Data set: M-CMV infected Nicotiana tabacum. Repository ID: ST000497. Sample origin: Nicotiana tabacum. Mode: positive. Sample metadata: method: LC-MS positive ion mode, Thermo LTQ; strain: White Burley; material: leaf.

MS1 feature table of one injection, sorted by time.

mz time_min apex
701.4 5.17 1.9e4
696.4 5.17 1.0e4
513.4 5.17 9.8e3
275.2 5.18 4.4e4
297.3 5.18 2.3e4
862.6 5.18 1.4e4
92.2 5.18 1.3e4
728.6 5.18 1.2e4
333.3 5.18 4.8e4
209.2 5.18 2.1e4
699.6 5.18 2.0e4
387.5 5.18 1.6e4
226.2 5.18 9.3e3
468.7 5.19 4.7e4
409.4 5.19 3.7e4
413.3 5.19 2.6e4
953.7 5.19 1.4e4
464.3 5.19 1.3e4
721.7 5.19 1.2e4
731.1 5.19 1.1e4
408.6 5.19 8.7e3
238.2 5.19 8.5e3
294.3 5.20 4.5e4
529.6 5.20 2.7e4
465.3 5.20 9.9e3
315.3 5.21 3.5e4
309.3 5.21 2.8e4
489.5 5.21 1.9e4
228.2 5.21 1.7e4
635.5 5.21 1.5e4
368.5 5.21 1.5e4
369.5 5.21 1.5e4
485.3 5.21 1.2e4
621.7 5.21 8.8e3
682.3 5.21 4.2e4
249.2 5.21 4.1e4
263.3 5.21 3.6e4
243.4 5.21 2.5e4
407.5 5.21 2.4e4
265.3 5.21 2.4e4
